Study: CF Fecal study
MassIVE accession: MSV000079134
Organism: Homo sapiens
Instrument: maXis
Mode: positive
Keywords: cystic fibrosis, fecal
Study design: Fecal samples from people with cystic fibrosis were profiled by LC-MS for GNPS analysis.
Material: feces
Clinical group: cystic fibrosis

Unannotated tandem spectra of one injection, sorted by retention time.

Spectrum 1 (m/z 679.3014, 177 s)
143.0692:100 279.1434:51 185.0805:25 161.0804:21 221.1023:19 261.1325:18 144.0727:18 167.0710:12 280.1479:10 203.0909:10

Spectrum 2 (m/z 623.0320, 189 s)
623.0315:100 540.0043:92 455.9939:24 382.2071:18 621.3167:17 279.1448:17 477.9854:15 223.1110:14 393.9783:14 299.0937:13

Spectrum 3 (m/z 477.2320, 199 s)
477.2325:100 110.0706:14 129.1012:13 261.1401:11 215.1383:11 243.1215:10 132.1024:9 185.0868:9 120.0810:9 263.1389:8

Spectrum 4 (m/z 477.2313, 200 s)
477.2301:100 136.0745:15 120.0818:12 215.1358:10 263.1399:9 359.1829:8 232.1025:8 233.1483:8 244.1330:7 343.1550:7

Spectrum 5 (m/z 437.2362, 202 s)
437.2346:100 129.1020:13 329.6809:12 435.2142:11 137.0592:10 316.1583:10 136.0737:10 114.0904:9 435.2679:9 217.1566:9

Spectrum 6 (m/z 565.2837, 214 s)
547.3317:100 565.2826:71 177.1125:32 133.0860:29 548.3342:29 221.1353:23 265.1622:14 120.0779:11 134.0877:11 309.1942:9

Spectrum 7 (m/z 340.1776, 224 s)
340.1769:100 144.0785:28 133.0854:23 188.1013:22 160.0751:21 329.1868:19 166.0880:19 120.0778:16 337.6670:16 338.1708:15

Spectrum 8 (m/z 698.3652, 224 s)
698.3631:100 695.4150:9 136.0719:7 237.1079:6 229.1552:6 318.1805:4 197.1216:4 102.0547:4 696.4288:4 159.0936:4

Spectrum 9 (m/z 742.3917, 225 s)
742.3914:100 739.4355:3 215.1382:3 133.0839:2 161.0565:2 721.4172:2 282.1738:2 738.4385:2 239.0956:2 738.3300:1

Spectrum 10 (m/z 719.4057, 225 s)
719.4060:100 133.0848:25 717.3672:25 177.1102:19 99.0435:15 221.1340:12 155.0716:11 199.0988:11 437.2316:10 481.2695:8

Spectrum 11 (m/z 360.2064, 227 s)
227.1746:100 199.1801:52 188.1033:37 351.2009:34 144.0763:31 245.1868:30 166.0897:28 177.1134:27 133.0850:27 358.2691:25

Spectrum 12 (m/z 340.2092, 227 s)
133.0856:100 155.0988:85 177.1128:74 199.1232:47 221.1385:45 146.0918:19 102.0667:14 164.1065:14 168.1057:13 239.1463:10

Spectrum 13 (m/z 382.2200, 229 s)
133.0855:100 188.1019:89 166.0890:81 210.1147:54 144.0765:53 177.1123:52 175.0937:50 373.2151:47 219.1217:38 221.1391:32

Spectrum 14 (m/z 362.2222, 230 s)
133.0856:100 177.1115:98 199.1260:55 221.1375:36 155.0990:36 102.0666:25 164.1061:24 124.0809:21 146.0925:20 283.1757:15

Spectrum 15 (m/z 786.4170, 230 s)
786.4209:100 783.3248:11 782.4664:11 291.1374:8 136.0742:8 783.4655:8 229.1540:6 303.1646:6 243.1361:6 147.1141:6

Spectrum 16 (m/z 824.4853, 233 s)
824.4855:100 133.0844:23 99.0435:16 155.0697:12 111.0457:12 177.1122:11 807.4584:10 229.1488:8 137.0615:8 303.1361:8

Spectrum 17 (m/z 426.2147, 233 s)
180.1021:100 303.1702:57 235.1064:38 426.2141:38 177.1129:34 241.1333:28 133.0867:27 304.1724:21 263.1005:20 415.7223:18

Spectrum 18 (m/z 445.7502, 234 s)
437.2366:100 133.0865:57 177.1132:44 426.2458:31 263.1456:31 274.1418:31 434.7584:27 318.1664:26 285.1600:24 296.1515:23

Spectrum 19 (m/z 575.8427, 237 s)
247.1107:100 574.3273:31 187.1436:27 567.3301:26 177.1126:26 133.0858:25 360.1949:21 195.1210:20 567.8289:20 215.1394:18

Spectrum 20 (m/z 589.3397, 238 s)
133.0855:100 578.3220:87 177.1111:76 578.8228:53 283.1718:41 195.1223:40 393.2073:38 586.8308:33 327.2010:32 175.0982:30

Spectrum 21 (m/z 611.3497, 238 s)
600.3347:100 600.8375:91 609.3445:57 133.0861:57 608.3196:50 608.8356:44 601.3369:41 609.8449:31 481.2596:27 349.1848:24

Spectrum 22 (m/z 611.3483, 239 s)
611.3431:100 133.0853:79 600.8346:67 600.3339:63 177.1125:49 609.3414:40 283.1748:31 239.1512:29 393.2101:28 608.8401:26

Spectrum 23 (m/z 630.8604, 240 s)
622.3489:100 630.8571:82 622.8484:76 620.3726:57 133.0852:55 619.8686:43 177.1116:32 623.3483:30 620.8687:30 611.8550:28

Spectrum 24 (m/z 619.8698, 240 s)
133.0853:100 619.8700:74 611.3546:65 177.1105:52 611.8589:40 199.0952:33 239.1472:28 393.2086:26 243.1210:24 349.1812:22

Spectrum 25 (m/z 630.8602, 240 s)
630.8550:100 622.3484:96 133.0856:89 622.8484:83 619.8688:42 620.3708:42 177.1118:37 611.3544:36 261.1299:26 623.3493:25

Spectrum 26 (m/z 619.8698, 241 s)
133.0859:100 619.8720:66 611.3541:54 177.1122:45 611.8556:35 287.1482:31 393.2092:28 283.1718:27 239.1508:26 540.0076:23

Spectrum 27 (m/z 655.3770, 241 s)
644.3567:100 653.3734:78 652.8696:67 644.8619:65 133.0855:49 652.3428:36 177.1120:36 653.8743:31 645.3612:23 481.2607:16

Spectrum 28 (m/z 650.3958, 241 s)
644.3600:100 641.8803:82 642.3843:73 133.0852:65 644.8619:63 650.3968:41 177.1110:39 633.3679:28 305.1569:26 642.8839:25

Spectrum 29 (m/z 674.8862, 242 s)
674.8840:100 666.3732:66 133.0856:66 664.3956:50 666.8754:44 663.8953:43 177.1104:32 672.9075:32 672.4092:31 664.8924:20

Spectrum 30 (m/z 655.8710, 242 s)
655.8613:100 133.0856:92 652.8698:83 644.3596:62 644.8632:36 653.3711:35 177.1129:31 653.8762:30 645.3656:21 221.1367:21

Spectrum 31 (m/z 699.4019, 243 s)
696.8943:100 133.0853:95 697.4001:89 688.3845:58 177.1116:56 688.8878:50 696.3701:31 349.1802:30 305.1571:29 481.2614:26

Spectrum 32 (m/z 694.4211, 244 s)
694.4203:100 133.0854:92 685.9052:83 688.3863:76 686.4101:68 688.8849:47 689.3857:32 177.1115:24 481.2628:23 686.9100:20

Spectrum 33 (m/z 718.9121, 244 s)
133.0856:100 718.9127:93 177.1121:67 716.4364:46 716.9382:44 710.3956:42 707.9258:39 437.2349:29 349.1805:28 710.8981:27

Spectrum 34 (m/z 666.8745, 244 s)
133.0852:100 663.8919:37 666.8716:35 177.1111:34 664.3978:27 349.1839:23 437.2328:22 655.8847:20 664.8954:20 134.0900:18

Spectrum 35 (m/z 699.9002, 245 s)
696.8967:100 133.0851:77 697.3995:69 688.3856:62 697.9017:41 688.8883:38 177.1116:29 689.3867:19 437.2337:16 698.3951:15

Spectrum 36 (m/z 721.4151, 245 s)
718.9122:100 719.4138:66 133.0856:35 710.4009:34 719.9141:26 710.9001:25 718.3789:21 177.1116:16 393.2084:14 437.2371:13

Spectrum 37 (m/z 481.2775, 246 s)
133.0860:100 177.1119:60 221.1376:32 415.2540:29 459.2812:27 305.1555:25 371.2256:25 327.2019:25 479.2469:24 466.2898:24

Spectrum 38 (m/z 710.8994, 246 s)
133.0853:100 707.9197:86 710.8993:71 708.4226:70 177.1112:47 708.9241:31 699.9120:27 393.2097:24 305.1541:22 699.4064:22

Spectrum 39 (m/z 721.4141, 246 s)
133.0855:100 718.9127:63 719.4148:47 177.1119:32 710.3992:24 718.3818:23 437.2372:19 481.2627:17 710.9011:16 349.1818:15

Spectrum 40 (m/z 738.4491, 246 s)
133.0856:100 738.4472:58 729.9357:42 177.1127:33 732.4122:31 730.4380:25 732.9169:20 481.2608:18 437.2343:17 730.9377:17

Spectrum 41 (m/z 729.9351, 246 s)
133.0857:100 729.9351:96 177.1122:56 721.4233:30 287.1509:19 283.1769:16 721.9231:16 199.0948:14 195.1210:14 481.2610:12

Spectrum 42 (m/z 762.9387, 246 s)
133.0856:100 762.9390:81 760.4620:56 760.9583:45 177.1125:45 751.9510:40 752.4528:36 239.1489:22 481.2589:21 349.1828:20

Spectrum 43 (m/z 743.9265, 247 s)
741.4251:100 740.9265:77 741.9304:53 133.0855:49 732.4124:35 740.3963:26 732.9156:24 437.2343:24 481.2604:21 733.4152:19

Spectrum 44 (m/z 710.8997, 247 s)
133.0853:100 707.9199:56 710.8976:56 177.1116:55 708.4211:53 708.9264:30 481.2568:24 699.9105:24 371.2272:23 247.1421:22

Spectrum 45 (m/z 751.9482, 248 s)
133.0856:100 751.9495:91 177.1117:48 131.0700:14 743.4321:14 743.9406:13 155.0710:13 331.1728:13 525.2786:12 239.1487:12

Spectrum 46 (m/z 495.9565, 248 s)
133.0855:100 177.1118:76 283.1741:37 415.2523:31 239.1484:30 371.2278:27 327.2005:25 459.2796:23 175.0968:23 221.1381:22

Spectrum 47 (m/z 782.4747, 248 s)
133.0860:100 782.4737:61 177.1114:46 776.4384:19 774.4639:19 773.9611:18 481.2557:18 243.1222:16 393.2089:16 283.1746:14

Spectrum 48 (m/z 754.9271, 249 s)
133.0854:100 752.4509:36 177.1104:29 751.9473:23 754.9261:23 525.2878:18 752.9508:15 393.2117:14 221.1362:11 743.4389:11

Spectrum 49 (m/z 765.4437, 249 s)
762.9391:100 133.0860:96 763.4399:56 177.1113:36 763.9415:36 754.4277:22 437.2350:15 481.2660:15 155.0701:14 762.4092:14

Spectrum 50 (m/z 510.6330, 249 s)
133.0858:100 177.1116:76 415.2535:21 371.2269:18 327.2012:18 459.2791:17 239.1473:16 155.0698:14 283.1744:13 503.3044:13

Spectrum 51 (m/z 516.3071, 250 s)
133.0857:100 177.1104:58 481.2619:33 195.1212:32 437.2354:30 371.2262:27 349.1830:24 243.1220:23 239.1487:21 283.1738:20

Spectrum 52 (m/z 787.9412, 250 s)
787.9414:100 785.4525:99 133.0856:97 784.9473:70 785.9568:41 177.1118:39 776.9396:31 525.2863:22 481.2607:21 776.4409:20

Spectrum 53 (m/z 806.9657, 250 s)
806.9637:100 133.0856:55 804.9920:45 804.4889:38 177.1114:32 796.4778:15 795.9728:14 481.2633:12 798.9598:12 525.2870:11

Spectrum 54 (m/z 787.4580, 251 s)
133.0860:100 787.4473:89 784.9524:62 177.1121:53 785.4501:34 785.9521:18 569.3168:17 776.9430:16 243.1274:16 283.1742:14

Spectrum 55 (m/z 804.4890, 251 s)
133.0858:100 804.4881:57 177.1124:47 413.1225:24 221.1373:22 796.4717:20 481.2642:19 795.9747:17 569.3137:16 175.0951:16

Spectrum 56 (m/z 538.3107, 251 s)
133.0854:100 177.1126:60 221.1382:23 327.2014:20 371.2256:19 175.0970:18 283.1749:17 415.2554:16 239.1490:15 195.1221:15

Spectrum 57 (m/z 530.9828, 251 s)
133.0851:100 177.1111:57 437.2353:30 481.2607:25 239.1474:25 199.0953:24 180.1031:23 287.1487:23 327.1995:22 283.1778:21

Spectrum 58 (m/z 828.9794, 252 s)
133.0864:100 828.9776:70 827.0063:41 826.5019:41 177.1131:26 113.0592:15 481.2605:15 569.3174:14 525.2881:14 305.1573:14

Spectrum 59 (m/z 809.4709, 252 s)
133.0861:100 177.1120:59 809.4664:58 806.9634:45 807.4684:25 327.2012:20 131.0714:17 798.4536:16 221.1354:16 437.2389:14

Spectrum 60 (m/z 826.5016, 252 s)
133.0867:100 826.5007:81 177.1122:64 303.1700:33 525.2882:32 437.2383:24 419.2234:23 820.4773:22 481.2592:21 305.1560:21

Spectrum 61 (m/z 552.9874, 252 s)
133.0860:100 177.1120:51 221.1395:21 327.2010:19 239.1471:19 371.2272:18 283.1754:17 195.1227:16 415.2545:15 503.3065:14

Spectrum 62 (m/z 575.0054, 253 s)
133.0852:100 177.1127:81 569.3173:56 481.2640:52 525.2889:47 503.3034:39 459.2814:38 393.2120:34 437.2362:33 415.2517:27

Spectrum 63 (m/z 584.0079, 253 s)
133.0855:100 177.1119:63 221.1379:26 415.2527:21 481.2610:20 437.2336:19 283.1750:19 569.3156:18 371.2290:18 393.2086:18

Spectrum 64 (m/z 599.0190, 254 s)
133.0859:100 177.1120:65 437.2343:24 221.1362:24 569.3109:23 481.2607:22 175.0943:21 327.2030:20 525.2861:19 459.2776:18

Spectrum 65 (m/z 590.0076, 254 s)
133.0854:100 177.1120:45 525.2894:34 481.2618:22 437.2385:22 583.9944:19 569.3134:18 221.1377:14 393.2076:14 287.1516:13

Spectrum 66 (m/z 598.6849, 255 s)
133.0856:100 177.1118:62 221.1397:31 415.2519:21 327.2008:20 239.1472:19 525.2883:18 437.2309:18 503.3043:18 371.2261:17

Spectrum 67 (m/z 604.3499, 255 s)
133.0853:100 177.1118:61 481.2614:48 327.1990:33 349.1857:32 525.2861:31 437.2346:23 393.2093:23 221.1376:21 598.6639:20

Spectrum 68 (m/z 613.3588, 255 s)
133.0857:100 177.1110:68 371.2288:25 221.1394:21 525.2881:21 175.0968:19 503.3058:18 459.2821:18 327.2002:18 415.2517:17

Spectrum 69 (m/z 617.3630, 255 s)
133.0857:100 177.1115:60 481.2617:41 613.3435:38 437.2366:32 569.3123:30 393.2057:25 221.1362:24 239.1487:23 283.1711:22

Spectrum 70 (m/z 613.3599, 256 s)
133.0858:100 245.1119:62 177.1111:55 221.1387:25 415.2546:22 371.2268:22 283.1747:18 327.1995:17 547.3318:17 239.1496:17

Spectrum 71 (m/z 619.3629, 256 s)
373.1757:100 133.0851:49 177.1131:34 589.3016:23 464.2180:23 525.2847:22 465.2311:21 305.1568:20 497.2520:19 569.3153:17

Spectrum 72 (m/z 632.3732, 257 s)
133.0848:100 177.1122:47 525.2922:37 437.2360:23 481.2643:23 569.3140:21 628.3535:18 393.2091:14 261.1291:13 327.2021:13

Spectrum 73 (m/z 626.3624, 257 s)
133.0854:100 177.1117:76 503.3046:33 327.2003:28 591.3204:28 283.1762:27 371.2249:26 459.2798:25 481.2619:24 221.1372:23

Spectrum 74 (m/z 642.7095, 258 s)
133.0856:100 177.1121:70 327.2007:26 221.1392:26 481.2599:24 371.2300:21 525.2892:19 459.2799:18 415.2534:18 305.1557:18

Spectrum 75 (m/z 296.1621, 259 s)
296.1621:100 124.0751:95 125.0829:57 285.1594:39 110.0595:29 164.0695:25 126.0900:18 225.1372:18 136.0756:15 271.1431:14

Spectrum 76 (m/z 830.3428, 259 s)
180.1020:100 303.1689:77 830.3438:24 528.1789:19 181.1035:15 304.1748:11 403.0916:10 404.0984:8 529.1818:8 138.0884:8

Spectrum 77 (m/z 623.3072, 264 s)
589.2972:100 623.3066:99 540.0056:97 373.1756:78 477.9960:64 393.9700:56 415.9800:53 475.9937:52 299.1400:50 590.3004:50

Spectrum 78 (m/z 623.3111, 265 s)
621.3244:100 373.1750:95 589.3010:72 623.3091:71 591.3138:62 465.2253:54 464.2194:44 327.1673:44 466.2289:42 301.1520:41

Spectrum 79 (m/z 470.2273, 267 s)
345.1449:100 470.2303:29 346.1468:21 180.0989:11 395.2920:9 343.1649:9 343.2620:9 468.3067:8 199.1539:8 431.3185:7

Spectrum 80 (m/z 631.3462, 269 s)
327.1682:100 202.0832:20 328.1711:19 147.0643:2

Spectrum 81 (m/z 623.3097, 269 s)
540.0030:100 393.9705:84 475.9975:61 327.1691:61 621.2670:54 331.9544:48 274.9342:47 477.9965:46 180.1015:46 148.0795:43

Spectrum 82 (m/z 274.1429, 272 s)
274.1437:100 189.0537:64 147.0454:21 143.0484:18 190.0587:11 123.0449:10 161.0589:10 171.0413:9 151.0967:8 115.0534:7

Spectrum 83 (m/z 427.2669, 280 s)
427.2660:100 355.2646:11 373.2731:10 110.0606:6 133.0999:6 269.1904:5 343.1733:5 337.2620:5 356.2639:5 302.1059:4

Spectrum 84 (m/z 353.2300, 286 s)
353.2292:100 283.1226:6 135.1151:5 147.1129:5 105.0728:4 159.1170:4 119.0850:3 131.0854:3

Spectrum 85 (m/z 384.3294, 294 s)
365.3165:100 366.3192:28 348.2892:11 349.2937:3 367.3199:3 384.3288:3

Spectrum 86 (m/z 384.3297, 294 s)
365.3171:100 366.3184:32 348.2881:20 349.2961:5 123.1161:4 384.3333:4 367.3199:4 145.1049:3 147.1165:3 382.3050:3

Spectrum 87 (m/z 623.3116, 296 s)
333.1816:100 208.0970:46 192.1019:35 210.1113:22 623.3050:22 334.1821:20 540.0071:18 477.9870:15 301.1559:13 468.2118:13

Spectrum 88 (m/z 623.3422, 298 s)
333.1799:100 208.0952:39 210.1098:24 192.1020:24 540.0033:19 334.1840:13 180.1020:10 393.9690:10 193.1055:9 455.9833:9

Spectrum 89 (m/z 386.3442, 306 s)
367.3314:100 368.3339:30 386.3451:18 350.3041:15 289.1586:4 304.1707:4 121.0995:4 180.0979:4 351.3060:4 95.0828:3

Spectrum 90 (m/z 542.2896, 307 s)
162.1126:100 542.2878:20 163.1156:13 483.2143:8 103.0407:5 339.1730:4 278.1579:3 381.1851:2 142.0250:2 484.2211:2

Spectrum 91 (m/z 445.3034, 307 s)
445.3025:100 443.2079:12 411.2800:10 443.2863:9 243.1391:7 442.2085:7 213.1698:7 153.0970:7 295.2285:7 188.0710:6

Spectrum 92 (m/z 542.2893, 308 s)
162.1120:100 542.2914:21 483.2142:14 163.1137:9 142.0233:8 540.3633:6 253.1923:6 416.2477:5 166.0863:5 381.1850:5

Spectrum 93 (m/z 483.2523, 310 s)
162.1115:100 483.2529:35 163.1142:14 151.0771:13 424.1705:13 189.1337:12 480.3401:10 159.1184:9 322.1445:8 228.1747:8

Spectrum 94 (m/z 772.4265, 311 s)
180.1010:100 482.2651:84 357.1815:70 303.1690:46 483.2657:28 358.1858:23 647.3430:14 304.1742:14 181.1040:13 359.1926:10

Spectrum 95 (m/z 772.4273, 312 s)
180.1016:100 357.1797:87 482.2642:70 303.1690:55 358.1864:27 345.1818:18 483.2673:18 647.3412:17 772.4233:13 181.1053:12

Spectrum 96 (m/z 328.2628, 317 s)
328.2616:100 244.1684:43 277.2136:17 200.1418:16 190.1225:16 176.1034:12 245.1716:10 172.1138:6 201.1456:6 295.2249:6

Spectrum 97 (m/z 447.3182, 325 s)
447.3169:100 431.3177:12 429.3056:12 445.3018:11 213.1603:11 414.3014:10 413.3029:9 267.2045:8 175.1157:8 161.1313:5

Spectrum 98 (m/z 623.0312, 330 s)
540.0063:100 623.0336:71 393.9688:48 477.9906:42 475.9906:34 349.9700:31 267.9384:27 287.9481:26 331.9601:25 541.0116:23

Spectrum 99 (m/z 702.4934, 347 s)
288.2897:100 270.2787:40 289.2927:20 702.4937:9 271.2811:8 252.2663:6 415.2114:5 240.2658:4

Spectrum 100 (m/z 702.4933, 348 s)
288.2891:100 270.2774:42 289.2920:36 702.4916:15 271.2820:8 252.2675:6 253.2708:4 240.2661:4 700.3741:4 699.3641:4
